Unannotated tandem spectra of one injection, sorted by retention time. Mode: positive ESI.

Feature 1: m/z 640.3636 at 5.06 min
# mz	Intensity
89.0601	55
102.0679	30
124.0808	56
133.0860	100
144.0778	34
146.0930	24
155.1001	18
166.0902	32
177.1133	67
188.1035	18

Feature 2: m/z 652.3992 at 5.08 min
# mz	Intensity
89.0596	67
102.0682	21
124.0804	55
133.0860	100
144.0759	22
146.0935	34
155.0996	21
166.0886	29
177.1126	60
188.1042	21

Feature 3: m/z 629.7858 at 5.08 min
# mz	Intensity
89.0596	53
102.0678	41
124.0809	32
133.0861	100
144.0758	18
146.0948	29
155.0999	29
166.0899	30
177.1122	59
221.1399	29

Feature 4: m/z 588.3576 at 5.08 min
# mz	Intensity
73.0291	29
87.0441	23
89.0607	100
102.0675	58
124.0815	40
133.0863	87
144.0773	28
177.1122	61
188.1012	22
343.1624	22

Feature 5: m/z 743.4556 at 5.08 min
# mz	Intensity
89.0590	23
102.0678	20
133.0867	100
144.0773	17
146.0936	17
155.0995	20
166.0882	22
168.1062	23
177.1123	40
221.1403	20

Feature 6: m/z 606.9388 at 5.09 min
# mz	Intensity
89.0598	41
102.0676	32
124.0809	45
133.0863	100
144.0782	23
146.0945	42
155.1003	19
166.0896	30
177.1122	56
210.1176	17

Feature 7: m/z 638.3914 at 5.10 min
# mz	Intensity
89.0598	44
102.0684	18
124.0809	39
133.0867	100
144.0787	29
146.0937	27
155.0988	20
166.0908	24
177.1114	39
221.1383	17

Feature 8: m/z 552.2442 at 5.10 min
# mz	Intensity
89.0607	76
102.0675	25
124.0802	27
133.0852	100
144.0762	52
146.0929	32
177.1131	41
413.2402	28
493.1945	99
511.2056	90

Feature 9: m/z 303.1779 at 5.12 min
# mz	Intensity
120.0806	17
124.0760	24
199.0897	19
213.1038	34
215.1179	34
228.1255	24
229.1345	30
230.1419	28
243.1494	100
244.1515	16

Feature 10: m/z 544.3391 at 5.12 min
# mz	Intensity
133.0849	36
136.0407	24
177.1117	29
185.1354	23
199.1472	23
236.0907	23
319.2434	29
337.2524	72
490.2953	100
491.3047	33

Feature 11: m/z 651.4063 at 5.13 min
# mz	Intensity
87.0436	20
89.0596	55
102.0671	33
124.0806	45
133.0866	100
144.0761	23
166.0901	28
168.1071	21
177.1125	60
221.1408	18

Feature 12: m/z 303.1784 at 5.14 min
# mz	Intensity
124.0759	17
166.0855	11
213.1037	15
214.1090	15
215.1198	43
226.1242	15
227.1194	16
228.1243	15
230.1439	15
243.1495	100

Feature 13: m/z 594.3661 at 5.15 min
# mz	Intensity
80.0551	25
89.0596	78
102.0674	44
124.0815	52
133.0853	100
144.0759	37
166.0921	28
168.1080	24
177.1121	69
188.1054	22

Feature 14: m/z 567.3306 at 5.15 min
# mz	Intensity
89.0596	69
102.0679	22
124.0812	51
133.0862	100
144.0790	37
146.0932	42
166.0920	31
177.1120	46
188.1030	24
191.7684	20

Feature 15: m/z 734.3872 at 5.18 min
# mz	Intensity
89.0608	10
102.0673	11
124.0790	19
133.0863	42
188.1012	13
305.1078	28
307.1203	32
430.1857	15
432.2044	100
433.2060	19

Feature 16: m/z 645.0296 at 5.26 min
# mz	Intensity
89.0599	42
102.0683	33
124.0817	33
133.0870	100
146.0956	25
166.0905	22
177.1132	83
188.1031	30
221.1413	22
265.1531	17

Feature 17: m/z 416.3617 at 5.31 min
# mz	Intensity
109.1031	31
126.1280	18
133.1012	21
147.1181	30
161.1334	89
173.1327	17
255.2170	36
273.2220	72
274.2270	16
398.3418	100

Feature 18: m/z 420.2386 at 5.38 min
# mz	Intensity
130.0650	17
164.0719	6
166.0849	32
167.0896	7
180.1025	17
236.1294	5
249.1405	5
280.1198	7
295.1442	100
296.1482	26

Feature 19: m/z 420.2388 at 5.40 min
# mz	Intensity
130.0656	17
136.0758	5
166.0871	20
180.1017	13
249.1413	5
277.1329	4
280.1218	7
295.1452	100
296.1489	22
297.1526	4

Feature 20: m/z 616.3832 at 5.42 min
# mz	Intensity
80.0547	39
89.0599	92
102.0687	37
124.0817	41
133.0855	100
144.0761	28
146.0941	54
177.1137	45
178.1163	24
210.1155	25

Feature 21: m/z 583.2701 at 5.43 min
# mz	Intensity
89.0620	16
99.9881	10
124.0805	10
133.0859	9
144.0773	27
166.0915	12
188.1041	9
297.1243	100
298.1260	28
299.1330	14

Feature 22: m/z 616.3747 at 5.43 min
# mz	Intensity
89.0602	14
124.0807	39
133.0861	100
144.0778	17
177.1129	20
201.1175	19
210.1154	18
219.1269	14
221.1381	45
613.1712	20

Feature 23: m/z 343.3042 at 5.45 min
# mz	Intensity
71.0865	6
85.1000	5
95.0851	7
109.0999	4
183.1756	12
240.2332	100
241.2364	18

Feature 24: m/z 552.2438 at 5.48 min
# mz	Intensity
395.2265	65
413.2367	96
414.2436	35
431.2420	36
493.1953	68
494.2018	30
511.2044	100
512.2104	28
529.2134	62
530.2156	25

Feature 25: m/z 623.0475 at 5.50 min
# mz	Intensity
331.9508	11
393.9715	15
413.9778	9
415.9693	10
455.9856	12
475.9912	15
477.9877	25
540.0057	100
541.0094	11
558.0142	26

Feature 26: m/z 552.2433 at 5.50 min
# mz	Intensity
395.2305	41
396.2340	16
413.2364	80
414.2434	33
431.2491	52
493.1983	45
511.2023	100
512.2092	27
529.2133	67
547.2298	20

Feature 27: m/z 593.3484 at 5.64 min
# mz	Intensity
122.0635	8
124.0780	24
144.0769	8
177.1131	9
180.1026	100
303.1698	66
304.1708	13
343.1680	25
344.1715	10
468.2512	17

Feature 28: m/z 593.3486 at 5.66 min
# mz	Intensity
73.0286	7
124.0768	15
180.1018	100
181.1068	10
303.1706	63
304.1754	10
343.1664	13
344.1725	13
468.2470	12
469.2522	5

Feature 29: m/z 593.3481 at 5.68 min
# mz	Intensity
124.0762	12
180.1026	100
181.1033	11
303.1707	58
304.1747	15
343.1639	13
344.1728	6
345.1838	3
468.2540	5

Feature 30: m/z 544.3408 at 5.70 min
# mz	Intensity
159.1182	18
199.1485	20
227.1447	19
227.1783	18
236.0902	43
319.2416	35
337.2527	100
338.2596	19
490.2957	85
491.2971	42

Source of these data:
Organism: Homo sapiens
MS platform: maXis
Preparation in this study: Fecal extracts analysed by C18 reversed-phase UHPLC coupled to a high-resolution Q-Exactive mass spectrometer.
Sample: clinical group: ulcerative colitis; material: feces
Dataset: IBD Severity Part 2 Human Samples
MassIVE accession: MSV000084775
